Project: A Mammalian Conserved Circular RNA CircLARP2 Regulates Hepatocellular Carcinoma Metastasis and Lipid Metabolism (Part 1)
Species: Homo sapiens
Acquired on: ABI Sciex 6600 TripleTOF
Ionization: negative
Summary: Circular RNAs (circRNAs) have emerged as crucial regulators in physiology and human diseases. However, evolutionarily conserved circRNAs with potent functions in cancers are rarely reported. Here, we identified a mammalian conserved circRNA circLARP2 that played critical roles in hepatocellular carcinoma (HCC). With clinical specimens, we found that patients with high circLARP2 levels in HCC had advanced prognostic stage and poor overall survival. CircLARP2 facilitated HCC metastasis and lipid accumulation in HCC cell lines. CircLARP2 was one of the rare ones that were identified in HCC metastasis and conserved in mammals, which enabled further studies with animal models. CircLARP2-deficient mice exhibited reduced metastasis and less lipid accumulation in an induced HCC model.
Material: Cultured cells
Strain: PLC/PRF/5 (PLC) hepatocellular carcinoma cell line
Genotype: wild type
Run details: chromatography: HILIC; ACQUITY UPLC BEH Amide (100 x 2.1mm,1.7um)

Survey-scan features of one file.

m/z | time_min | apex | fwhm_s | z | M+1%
138.022 | 9.22 | 1.1e3 | 3 | - | -
173.104 | 9.22 | 1.1e3 | 10 | - | -
166.983 | 9.24 | 1.1e3 | 25 | - | -
427.074 | 9.24 | 1.2e3 | 2 | - | -
116.928 | 9.25 | 1.1e3 | 6 | - | -
350.102 | 9.25 | 1.9e3 | 17 | - | -
171.139 | 9.26 | 1.2e3 | 26 | - | -
112.040 | 9.28 | 2.4e3 | 41 | - | -
146.045 | 9.30 | 1.1e3 | 17 | - | -
168.044 | 9.31 | 3.4e3 | 2 | - | -
190.018 | 9.31 | 1.5e3 | 10 | - | -
193.023 | 9.31 | 2.1e3 | 10 | - | -
141.016 | 9.32 | 3.1e3 | 101 | - | -
293.997 | 9.32 | 2.0e3 | 9 | - | -
204.032 | 9.32 | 2.0e3 | 9 | - | -
482.099 | 9.32 | 1.6e3 | 6 | 1 | 27
129.019 | 9.33 | 2.5e3 | 23 | 1 | 7
247.041 | 9.34 | 1.6e3 | 2 | - | -
385.007 | 9.34 | 1.1e3 | 10 | - | -
248.972 | 9.34 | 1.3e3 | 12 | - | -
300.047 | 9.37 | 1.7e3 | 20 | 1 | 11
116.927 | 9.37 | 1.2e3 | 7 | - | -
190.019 | 9.38 | 1.3e3 | 3 | - | -
173.103 | 9.38 | 1.1e3 | 26 | - | -
295.998 | 9.38 | 1.1e3 | 11 | - | -
372.970 | 9.40 | 1.5e3 | 3 | - | -
482.103 | 9.40 | 1.4e3 | 2 | 1 | 37
242.079 | 9.40 | 1.2e3 | 2 | - | -
683.270 | 9.40 | 1.3e3 | 8 | 1 | 35
239.015 | 9.42 | 2.4e3 | 3 | - | -
426.084 | 9.42 | 1.1e3 | 4 | - | -
247.038 | 9.43 | 1.4e3 | 11 | - | -
372.972 | 9.43 | 1.5e3 | 5 | - | -
194.905 | 9.44 | 1.6e3 | 20 | - | -
201.022 | 9.46 | 1.1e3 | 4 | - | -
204.034 | 9.46 | 1.8e3 | 13 | - | -
242.078 | 9.46 | 1.3e3 | 2 | - | -
190.016 | 9.47 | 1.6e3 | 5 | - | -
242.082 | 9.49 | 1.4e3 | 5 | - | -
236.987 | 9.50 | 1.2e3 | 21 | - | -
248.974 | 9.50 | 1.1e3 | 3 | - | -
426.020 | 9.51 | 1.1e3 | 10 | - | -
247.040 | 9.51 | 1.2e3 | 3 | - | -
683.268 | 9.52 | 1.3e3 | 9 | - | -
402.990 | 9.52 | 2.4e3 | 1 | - | -
482.099 | 9.52 | 1.3e3 | 7 | - | -
239.016 | 9.54 | 2.4e3 | 13 | - | -
217.003 | 9.56 | 2.4e3 | 10 | - | -
372.971 | 9.56 | 1.4e3 | 5 | - | -
201.026 | 9.56 | 1.1e3 | 8 | - | -
193.024 | 9.57 | 1.9e3 | 10 | 1 | 7
190.016 | 9.57 | 1.4e3 | 4 | - | -
147.029 | 9.57 | 1.1e3 | 10 | - | -
166.983 | 9.57 | 1.3e3 | 33 | - | -
248.022 | 9.57 | 1.2e3 | 7 | - | -
402.996 | 9.58 | 2.0e3 | 7 | - | -
190.019 | 9.58 | 1.2e3 | 5 | - | -
372.968 | 9.62 | 1.1e3 | 5 | - | -
154.062 | 9.64 | 9.3e3 | 19 | - | -
154.947 | 9.66 | 4.2e3 | 19 | - | -
172.958 | 9.68 | 3.6e3 | 17 | - | -
136.936 | 9.70 | 2.0e3 | 18 | - | -
265.150 | 9.74 | 1.7e3 | 7 | - | -
680.035 | 9.75 | 1.2e3 | 20 | 1 | 18
283.261 | 9.77 | 1.5e3 | 8 | - | -
265.146 | 9.82 | 1.3e3 | 17 | 1 | 19
556.002 | 9.83 | 3.1e3 | 14 | - | -
194.905 | 9.87 | 3.1e3 | 34 | - | -
188.939 | 9.88 | 1.5e3 | 22 | - | -
258.922 | 9.91 | 1.5e3 | 3 | - | -
283.264 | 9.94 | 2.1e3 | 17 | 1 | 23
154.061 | 9.95 | 1.3e3 | 4 | - | -
283.266 | 10.00 | 1.8e3 | 1 | - | -
233.154 | 10.04 | 1.2e3 | 8 | - | -
258.919 | 10.04 | 1.8e3 | 9 | - | -
283.261 | 10.08 | 2.1e3 | 5 | - | -
258.920 | 10.10 | 2.0e3 | 10 | - | -
255.232 | 10.26 | 2.4e3 | 37 | - | -
183.139 | 10.27 | 1.6e3 | 15 | 1 | 13
188.939 | 10.28 | 1.7e3 | 17 | - | -
283.263 | 10.30 | 2.8e3 | 36 | - | -
185.154 | 10.30 | 1.7e3 | 14 | - | -
258.919 | 10.31 | 1.4e3 | 1 | - | -
152.036 | 10.31 | 1.1e3 | 10 | - | -
233.156 | 10.31 | 2.4e3 | 4 | - | -
233.152 | 10.32 | 2.4e3 | 3 | - | -
258.921 | 10.33 | 1.2e3 | 5 | - | -
250.145 | 10.34 | 1.4e3 | 8 | - | -
248.972 | 10.35 | 3.9e3 | 46 | - | -
165.018 | 10.36 | 1.1e3 | 1 | - | -
138.019 | 10.36 | 2.2e3 | 29 | - | -
136.937 | 10.36 | 1.2e3 | 2 | - | -
134.895 | 10.37 | 1.3e3 | 8 | - | -
250.145 | 10.38 | 1.4e3 | 4 | - | -
152.038 | 10.38 | 1.4e3 | 1 | - | -
119.016 | 10.39 | 1.7e3 | 18 | - | -
219.174 | 10.39 | 1.9e3 | 28 | - | -
199.170 | 10.40 | 2.0e3 | 16 | 1 | 20
185.153 | 10.41 | 2.3e3 | 7 | - | -
136.936 | 10.45 | 1.6e3 | 29 | - | -
